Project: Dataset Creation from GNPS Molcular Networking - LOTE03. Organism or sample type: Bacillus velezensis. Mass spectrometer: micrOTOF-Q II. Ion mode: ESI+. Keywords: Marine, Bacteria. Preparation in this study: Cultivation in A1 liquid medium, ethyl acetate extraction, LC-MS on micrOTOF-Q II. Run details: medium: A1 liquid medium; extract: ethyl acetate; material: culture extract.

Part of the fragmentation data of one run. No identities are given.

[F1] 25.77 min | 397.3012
++++, 50-100%:
293.2781 361.3086 379.3170
+++, 20-50%:
105.0740 271.1398 273.2173 301.2900 315.2961 333.3089 343.3237
++, 5-20%:
98.0853 107.0698 262.1285 262.2556 276.2729 291.2401 362.3076 382.3139

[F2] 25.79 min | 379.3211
++++, 50-100%:
339.2399
+++, 20-50%:
94.0590 297.1895
++, 5-20%:
93.0560 95.0809 105.0267 105.0959 120.0482 272.2282 291.2078 298.1907 301.2834 343.2910 361.3222 363.3127 364.2268 364.3155 377.2615

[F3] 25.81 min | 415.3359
++++, 50-100%:
271.1523 361.3068
+++, 20-50%:
293.2808 379.3178
++, 5-20%:
91.0456 121.0626 272.1567 275.2735 277.2154 291.2302 294.2879 295.2267 301.2863 343.2900 362.3050 365.3050 380.3233 397.2904

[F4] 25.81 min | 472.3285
++++, 50-100%:
329.1580
+++, 20-50%:
103.0329 434.4761
++, 5-20%:
92.0464 105.0667 107.0731 121.0590 265.1484 283.1500 291.2281 292.1599 303.2539 330.1653 435.4772 452.4967 453.4870 470.3133 470.4881

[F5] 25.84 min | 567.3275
++++, 50-100%:
567.3289
+, 0-5%:
413.2975 551.3792 564.3185 564.4393 565.3247

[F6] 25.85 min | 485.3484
++++, 50-100%:
291.2253 315.1829 367.2141 483.3044
+++, 20-50%:
109.1027 292.2809 305.2563 311.2651 316.1837 340.1145 359.1999 368.2258 411.3185 441.6798 447.2865 452.2812 470.3403 483.5086

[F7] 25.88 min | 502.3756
++++, 50-100%:
359.2064 485.3467
+++, 20-50%:
291.2309
++, 5-20%:
121.0619 133.0843 271.1530 292.2345 315.1781 335.2589 360.2113 486.3487 502.3742
+, 0-5%:
91.0484 103.0510 105.0666 107.0669 361.2144 487.3549

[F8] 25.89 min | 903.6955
++++, 50-100%:
797.6225 889.6304
+++, 20-50%:
291.2122 349.2535 407.2981 465.3372 523.3809 796.6497
++, 5-20%:
115.0691 117.0855 399.2455 423.3070 487.1353 507.3812 798.6345 814.6368 815.6719 890.6091

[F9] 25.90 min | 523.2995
++++, 50-100%:
523.3022
++, 5-20%:
355.2590 373.2700 483.3077
+, 0-5%:
107.0797 325.2805 337.2519 353.2495 356.2552 367.3074 381.3086 484.3139 485.3254 487.3408 508.4723 520.5338 521.0629 521.3120

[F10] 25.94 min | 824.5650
++++, 50-100%:
513.2955 824.5621
+++, 20-50%:
313.2648 423.3131 432.3238 512.2778
++, 5-20%:
275.1777 305.2400 314.2588 396.2786 414.2933 415.3161 424.3119 433.3132 483.3354 807.5462 808.5449 809.5661

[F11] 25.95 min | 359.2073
++++, 50-100%:
287.1982
+++, 20-50%:
103.0512 107.0488 304.2242
++, 5-20%:
121.0634 123.0448 132.0447 196.1254 270.2828 278.1342 303.1563 305.2355 311.1873 313.1849 325.1611 327.1780 340.2303 357.2518

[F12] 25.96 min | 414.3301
++++, 50-100%:
271.1525
++, 5-20%:
121.0629 272.1575 291.2314 397.2927
+, 0-5%:
91.0508 93.0631 103.0521 104.0557 105.0692 133.0862 165.0875 273.1568 292.2385 293.1314 398.2951

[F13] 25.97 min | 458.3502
++++, 50-100%:
315.1810
+++, 20-50%:
441.3203
++, 5-20%:
121.0621 133.0843 291.2318 316.1840 442.3231
+, 0-5%:
91.0483 93.0640 103.0504 105.0670 107.0708 119.0814 271.1530 292.2332 317.1887 335.2556 371.2577

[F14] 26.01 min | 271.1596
++++, 50-100%:
95.0742 97.0625 105.0795 109.1258 111.1123 115.0469 269.2241

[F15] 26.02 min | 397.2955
++++, 50-100%:
271.1550
+++, 20-50%:
121.0618 272.1537 323.2663 395.3148
++, 5-20%:
91.0467 95.0464 98.0860 103.0436 119.0432 122.0748 300.2491 305.1655 328.2134 330.0952 363.3222 378.2426 380.7388

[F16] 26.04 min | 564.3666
++++, 50-100%:
114.0888 353.3039 564.3645
+++, 20-50%:
354.3056 411.2867
++, 5-20%:
115.0904 412.2958 546.3545
+, 0-5%:
99.0637 132.0983 286.1014 355.3057 413.2929 547.3552 548.3515 562.3158

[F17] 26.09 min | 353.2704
++++, 50-100%:
319.3065
+++, 20-50%:
92.0517 93.0630 95.0798 103.0640 105.0715 106.1025 109.0717 121.0650 262.2425 278.1105 283.1811 301.3001 316.2820 318.2838 320.2875 336.2218 336.3248

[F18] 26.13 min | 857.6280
++++, 50-100%:
355.2602 356.2655 414.2980 841.5958
+++, 20-50%:
375.2498 415.3032 805.5803 823.5976 824.6183 842.6003
++, 5-20%:
322.2597 339.2726 340.2755 357.2719 416.3105 432.3064 787.5724 806.5779

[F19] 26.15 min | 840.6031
++++, 50-100%:
355.2564 356.2675 414.2953 415.2996 805.5823 823.5899
+++, 20-50%:
339.2671 432.3016 433.3244 787.5621 806.5949 822.5696 824.5784
++, 5-20%:
321.2507 451.3046 786.5756 788.5645 804.5735

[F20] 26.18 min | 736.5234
++++, 50-100%:
736.5165
+++, 20-50%:
719.4930
++, 5-20%:
305.2539 720.4818 734.5340
+, 0-5%:
261.2218 309.1720 349.2774 353.2180 427.2374 438.4228 547.3301 548.3378 549.3270 579.3262 721.4968 722.4740 733.5597

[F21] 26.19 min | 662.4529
++++, 50-100%:
662.4486
++, 5-20%:
105.0648 337.2511 355.2639 474.2951 475.3015 482.3809 483.3847 492.3156 509.4355 510.3215 610.3301 645.4315 646.3882
+, 0-5%:
295.2136 319.2498 493.3158 628.3726

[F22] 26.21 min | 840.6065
++++, 50-100%:
353.2366 355.2575 358.2889 397.2296 414.3065 415.2971 451.2858 823.5977
+++, 20-50%:
338.2589 356.2651 357.2695 423.2927 431.3078 433.2982 804.5441 805.5714 806.5583 825.5512

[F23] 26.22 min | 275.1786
++++, 50-100%:
258.1721 275.1753
+++, 20-50%:
92.0339 101.0620 105.0622 146.0639
++, 5-20%:
90.0316 106.0654 107.0541 109.0949 115.0612 119.0843 121.0954 156.0450 162.9431 256.0168 273.0679 273.2508

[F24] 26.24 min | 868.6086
++++, 50-100%:
275.1747 435.2170 438.4245 439.4095 440.4438 456.4477 457.4196 461.3328 852.5673 853.5664
+++, 20-50%:
133.0935 293.1772 325.1135 398.3261 421.3182 423.2815 516.0953 542.1292

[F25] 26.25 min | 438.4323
++++, 50-100%:
421.3372 436.2476 438.4339
+++, 20-50%:
140.1089 297.0894 403.3314 404.3201 419.3236 420.4213 422.3384
++, 5-20%:
109.0791 137.1319 269.1004 275.1283 301.2193 315.2198 410.0101 418.2731

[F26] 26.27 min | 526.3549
++++, 50-100%:
355.2634
+++, 20-50%:
356.2656 373.2738
++, 5-20%:
309.2545 337.2517 374.2766
+, 0-5%:
91.0471 95.0805 105.0662 107.0828 109.0973 119.0835 121.0919 310.2558 338.2565 357.2705 491.3159 509.3349

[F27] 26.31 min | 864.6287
++++, 50-100%:
261.2260 275.1783 438.4332 456.4308 461.3217 848.6350 849.6283 851.5682
+++, 20-50%:
120.0361 258.1395 264.1539 353.2074 357.2368 379.3926 395.2562 423.3344 454.3230 619.2909

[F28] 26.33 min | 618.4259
++++, 50-100%:
600.4941 618.4196
+++, 20-50%:
105.0667 601.4878
++, 5-20%:
325.2677 361.2531 363.2520 430.2347 616.4038
+, 0-5%:
121.0670 321.2402 362.2491 416.4379 429.2401 431.2424 489.2671 602.4041 615.4470

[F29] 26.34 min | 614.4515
++++, 50-100%:
429.2332 614.4542
+++, 20-50%:
103.0383 105.0647 321.2421 361.2467
++, 5-20%:
91.0454 106.0778 309.1865 315.1552 325.2706 362.2537 430.2384 597.4548 599.3981 600.4960 611.3462 612.3372

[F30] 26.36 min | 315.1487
++++, 50-100%:
315.1519
+++, 20-50%:
281.2249 298.2178 299.2628
++, 5-20%:
93.0616 107.0751 109.0903 111.1199 116.0283 123.0700 127.1085 257.0940 277.2189 280.2345 282.2457 285.2254 297.2437 300.2474

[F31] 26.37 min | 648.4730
++++, 50-100%:
631.4403 648.4664
+++, 20-50%:
632.4439
++, 5-20%:
305.2440 349.2756 459.2816 460.2885 491.2912 492.3055 646.5051
+, 0-5%:
299.2024 331.2621 359.2014 373.1824 461.2832 485.3177 633.4457 645.4819

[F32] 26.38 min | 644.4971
++++, 50-100%:
459.2812 644.4930
+++, 20-50%:
460.2813
++, 5-20%:
627.4565 631.4410
+, 0-5%:
120.0415 133.0938 309.1976 327.2019 371.2269 411.3621 415.2621 461.2945 491.2859 555.3917 624.4031 631.7125 642.3842

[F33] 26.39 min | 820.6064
++++, 50-100%:
820.6031
+++, 20-50%:
423.2946 804.5772
++, 5-20%:
261.2174 302.2705 309.1829 424.3032 803.5936 805.5519 807.5477
+, 0-5%:
273.0956 305.2637 310.1832 351.2188 437.3456 466.1152 485.3029 806.5976

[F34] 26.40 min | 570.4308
++++, 50-100%:
385.2062
+++, 20-50%:
361.2473 552.5019 570.4227
++, 5-20%:
103.0402 105.0722 339.2056 341.1768 362.2517 367.1971 371.2275 386.2108 553.4730 568.3251
+, 0-5%:
279.1554 323.1821 363.2434 387.2023

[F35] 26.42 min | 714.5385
++++, 50-100%:
575.5024 697.4979 712.4323
+++, 20-50%:
105.0683 301.0893 325.2599 331.2319 359.3113 407.2949 423.3049 431.2947 483.3358 562.3353 576.4940 577.4926 697.7056 698.5155 711.4120

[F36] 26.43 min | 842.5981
++++, 50-100%:
355.2598 356.2672
+++, 20-50%:
373.2787
++, 5-20%:
319.2377 357.2637 374.2682 790.5538 808.5819 842.5859
+, 0-5%:
274.1715 337.2384 399.2632 423.3156 745.5493 789.5521 791.5794 809.5619 826.5208

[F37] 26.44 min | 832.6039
++++, 50-100%:
101.0563 423.3026
+++, 20-50%:
276.1909 355.2612 421.3185 815.5540 816.5778 817.5654
++, 5-20%:
97.1020 384.2625 452.3501 467.1969 496.2872 511.3373 513.2832 541.3385 635.4213 662.3358

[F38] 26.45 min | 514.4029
++++, 50-100%:
514.4086
++, 5-20%:
291.2256 335.2589 355.2332 357.2759 359.2065 496.3992 499.3596 511.4944 512.3137
+, 0-5%:
103.0525 289.2180 343.2692 349.2704 363.2449 453.3289 495.3610 497.3813

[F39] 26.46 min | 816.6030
++++, 50-100%:
355.2619
+++, 20-50%:
337.2487 356.2703 489.3239 547.4785 746.5444 763.5505 764.5264 781.5519 782.5486 800.5804 803.5826
++, 5-20%:
301.2612 357.2718 485.2878 710.5544 727.5725 745.5410

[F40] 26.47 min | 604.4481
++++, 50-100%:
587.4156 604.4399
+++, 20-50%:
447.2616 588.4221
++, 5-20%:
277.2161 291.2279 305.2458 335.2526 349.2769 359.2212 399.2338 415.2516 416.2529 448.2609 511.3513 569.3896 589.4084
+, 0-5%:
91.0486

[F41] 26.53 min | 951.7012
++++, 50-100%:
844.6349 845.6374
+++, 20-50%:
846.6302
++, 5-20%:
109.0975 123.1096 197.0807 584.3727 795.6285 796.6453 797.6239 843.6203 862.6398 863.6473 864.6387
+, 0-5%:
420.2323 422.2317 447.2576 516.3259

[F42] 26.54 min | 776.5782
++++, 50-100%:
776.5732
+++, 20-50%:
759.5463
++, 5-20%:
605.5373 760.5472 763.5172
+, 0-5%:
258.2488 301.2665 302.2651 355.2561 375.2527 389.2744 397.2444 423.3037 441.2549 573.3401 592.3629 604.5355 761.5386

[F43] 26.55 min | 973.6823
++++, 50-100%:
973.6803
++, 5-20%:
778.6068 912.6447 926.6620
+, 0-5%:
339.2576 369.2527 423.3114 469.0154 505.3263 622.3732 773.9476 777.5915 779.6002 913.6679 927.6592 928.7183 959.6509 969.1716

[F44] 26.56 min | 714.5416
++++, 50-100%:
714.5358
++, 5-20%:
697.4991 698.5214
+, 0-5%:
115.0726 291.2116 331.2434 359.3180 367.2788 389.2852 407.3160 425.3177 447.3345 514.3818 575.4924 576.5145 699.4932 700.4778 712.4307

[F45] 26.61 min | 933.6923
++++, 50-100%:
119.1070 310.2004 359.2230 423.3125 438.2561 441.3391 442.0158 445.3000 448.1955 464.2934 476.1246 490.3423 491.2415 577.6160 633.5811 757.5712 797.4534 863.6254

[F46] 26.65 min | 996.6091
++++, 50-100%:
105.0662 996.6027
+++, 20-50%:
329.1804 551.3742
++, 5-20%:
106.0719 117.0821 133.0856 327.2094 330.1856 353.2162 552.3745 653.4427 979.5549 980.5587
+, 0-5%:
116.0779 145.0667 460.1223 470.2500

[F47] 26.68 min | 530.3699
++++, 50-100%:
511.3755 530.3677
+++, 20-50%:
105.0669 273.1469 384.3066 512.3790
++, 5-20%:
118.0791 277.2183 356.2552 373.1891 383.3195 401.2068 493.3770 501.3893 509.4801 510.4848 513.3726 528.3749

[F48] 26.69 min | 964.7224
++++, 50-100%:
964.7198
+++, 20-50%:
291.2247
++, 5-20%:
117.0957 299.2701 311.0599 375.2314 376.2805 458.3522 503.2738 522.2066 523.4285 529.3946 552.2841 590.3299 692.4059 829.5153 831.5493 849.3823

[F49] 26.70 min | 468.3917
++++, 50-100%:
283.1753
++, 5-20%:
107.0802 284.1779 303.2339 325.2659 333.2368 371.2893 389.3028 417.3091 423.3416 452.4132 453.3424 466.3459
+, 0-5%:
281.2198 321.2624 329.1942 414.2732 451.3853

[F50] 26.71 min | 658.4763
++++, 50-100%:
658.4832
+++, 20-50%:
641.4584
++, 5-20%:
103.0372 301.2865 445.3521 455.3550 459.2725 473.2606 642.4518 656.4746
+, 0-5%:
271.0109 422.2810 429.2362 465.3716 474.2498 622.5049 626.3908 643.4131

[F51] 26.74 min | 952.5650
++++, 50-100%:
105.0661 936.5594
+++, 20-50%:
106.0812 311.1669 317.1258 323.8079 329.1875 330.1978 373.2012 493.2967 937.5908 952.5527
++, 5-20%:
228.8176 309.1988 327.1920 353.2301 440.2407 444.2308

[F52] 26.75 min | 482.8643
++++, 50-100%:
283.1742 355.2688 465.3709
+++, 20-50%:
337.2673 338.2520 356.2678 373.2766 374.2969 445.3334 464.4423 481.3090
++, 5-20%:
105.0643 107.0853 297.1565 311.2490 446.3286 464.2746 480.4829

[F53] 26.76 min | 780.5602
++++, 50-100%:
763.5184 764.5220
+++, 20-50%:
305.2428 349.2834 355.2538 765.5313
++, 5-20%:
133.0793 261.2251 262.2325 309.1946 353.2125 356.2505 373.2667 374.2946 465.3616 484.3513 485.3458 623.3602

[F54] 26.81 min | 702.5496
++++, 50-100%:
563.4945 685.5084 686.5113
+++, 20-50%:
273.2278 309.1929 503.3183 511.3846 512.3898 683.5021 700.5240
++, 5-20%:
117.0765 119.0831 337.2527 355.2578 411.2578 564.5042 689.4417 700.3625

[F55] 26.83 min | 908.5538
++++, 50-100%:
105.0684 106.0727
+++, 20-50%:
309.2617 311.1919 330.1835 355.2083 491.1970 511.3062 720.4279 830.7605 892.5300
++, 5-20%:
81.9584 259.1922 378.1688 385.3180 409.3495 423.2856 533.3226

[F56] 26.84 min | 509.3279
++++, 50-100%:
309.2596 327.2027 355.2642 507.3349
+++, 20-50%:
105.0718 337.2508 356.2729 383.2874
++, 5-20%:
95.0804 104.0476 107.0801 283.1654 310.2766 339.2593 369.2754 373.2762 472.2964 490.2796

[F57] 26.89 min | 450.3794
++++, 50-100%:
145.1216
++, 5-20%:
103.0523 107.0751 119.0762 120.0804 121.0784 146.1212 289.2393 325.2825 355.2480 397.3607 417.3803 432.3212 433.3315 434.3375 435.3210 448.2798 448.3684

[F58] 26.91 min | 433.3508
++++, 50-100%:
414.3218
+++, 20-50%:
133.0931 281.2299 283.2803 295.2180 297.2762 312.2471 342.1878 356.2608 375.2633 376.2545 381.2467 398.2919 402.2353 403.2298 415.2224 415.3586 431.3234

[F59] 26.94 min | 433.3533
++++, 50-100%:
291.1833 375.2746 414.3055 415.3419
+++, 20-50%:
108.0364 129.0682 131.0742 135.1223 144.0474 262.1658 279.2313 301.2736 304.1955 371.2357 388.3192 389.3740 398.3080 431.3584

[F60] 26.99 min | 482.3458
++++, 50-100%:
355.2614
+++, 20-50%:
103.0350 297.1472 337.2551 356.2667 364.2314 373.2708 465.3674 466.4231
++, 5-20%:
147.1276 283.1751 284.1647 338.2414 365.2294 374.2675 419.3264 480.3097 482.3440

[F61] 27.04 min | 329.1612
++++, 50-100%:
107.0845 110.9987 119.0513 310.2744 312.2401 327.2192
+++, 20-50%:
109.0753 112.0318 114.0982 129.0163 138.1215 263.7269 272.1545 294.2290 296.2838 311.1705 313.2148
++, 5-20%:
113.0962

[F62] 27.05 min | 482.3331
++++, 50-100%:
355.2617
+++, 20-50%:
337.2534 356.2621 364.2224 373.2725 465.3763 466.4173
++, 5-20%:
95.0746 103.0395 107.0837 283.1763 336.2267 338.2522 357.2725 365.2211 374.2830 445.3387 467.4265

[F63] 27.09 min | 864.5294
++++, 50-100%:
105.0694 848.4888
+++, 20-50%:
106.0893 329.2082 425.2362 465.3225 511.3640 513.3622 522.2955 640.3826 849.5222
++, 5-20%:
269.1524 330.2002 401.2784 463.2963 576.8266 743.4253 744.4734

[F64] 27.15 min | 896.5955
++++, 50-100%:
126.0413 311.2944 346.0951 482.2188 482.4110 509.3618
+++, 20-50%:
265.1727 322.2266 365.1025 389.2652 395.2312 402.0549 423.3053 426.2336 464.2255 494.1255 496.4145 499.2946

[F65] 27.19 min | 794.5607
++++, 50-100%:
794.5554
+++, 20-50%:
605.5422 606.5507
++, 5-20%:
121.0608 273.1024 291.2437 353.2382 607.5568 643.4349 701.4840 761.5167 777.5325 778.5533 779.5383 780.5533
+, 0-5%:
299.2502 355.2431 425.2147

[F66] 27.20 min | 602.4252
++++, 50-100%:
587.4141
+++, 20-50%:
305.2449 447.2592 588.4184
++, 5-20%:
349.2709 448.2623
+, 0-5%:
91.0467 121.0722 133.0859 261.2255 287.2344 306.2502 331.2652 350.2789 403.2274 543.3855 569.4071 583.4298

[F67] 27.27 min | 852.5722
++++, 50-100%:
291.2194 852.5762
+++, 20-50%:
101.0491 311.3132 318.2420 421.2198 429.2711 453.3056 456.2798 512.3226 674.6501 836.5602
++, 5-20%:
104.0927 259.1959 279.0999 298.1401 481.5688 835.5811

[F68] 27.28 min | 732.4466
++++, 50-100%:
105.0677 507.2910 611.3604 612.3669 715.4114 716.4326
+++, 20-50%:
508.3036 730.5112
++, 5-20%:
121.0633 329.2029 330.2159 369.2902 477.2828 545.3916 589.5148 591.5303 717.4222 719.4662

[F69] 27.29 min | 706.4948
++++, 50-100%:
706.4979
+++, 20-50%:
299.2203 689.4880
++, 5-20%:
111.0431 291.2301 317.2448 373.1824 431.2228 485.3159 555.3918 563.4969 613.4418 671.4096 672.4044 691.4606 703.5427 704.5334
+, 0-5%:
686.4866

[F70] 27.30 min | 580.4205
++++, 50-100%:
107.0817 266.2500 301.1455 309.1828 315.2967 355.2263 411.3192 416.3288 483.3301 547.3351 578.3589 578.6021
+++, 20-50%:
353.2237 371.2040 397.2491 425.3065 484.3567 577.3798

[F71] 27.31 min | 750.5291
++++, 50-100%:
750.5297
++, 5-20%:
291.2314 657.4568 733.5128 734.5043
+, 0-5%:
107.0773 273.2148 292.2348 331.2589 333.2369 335.2582 387.2115 658.4627 659.4698 733.7359 735.4996 747.5705 748.5663

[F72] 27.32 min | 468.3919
++++, 50-100%:
283.1762 451.3596
+++, 20-50%:
452.3992
++, 5-20%:
133.0846 284.1731 301.2733 407.3382 453.3748
+, 0-5%:
97.0955 117.0854 291.2218 299.2333 302.2696 312.2239 331.2135 347.2849 363.3105 364.3067

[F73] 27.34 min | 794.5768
++++, 50-100%:
605.5419 606.5408
+++, 20-50%:
273.0974 407.2130 701.4937 777.5229 778.5263
++, 5-20%:
109.1058 291.2225 292.2322 335.2581 339.3091 373.2732 389.2731 423.3113 607.5568 702.4845 722.5302

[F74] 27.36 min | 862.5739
++++, 50-100%:
354.3104 507.2694 510.2885 511.2723
+++, 20-50%:
256.1980 322.2897 353.2953 355.3020 364.1436 412.2892 413.3087 414.2807 421.2963 431.3012 508.2634 512.2643 728.3629 862.5805
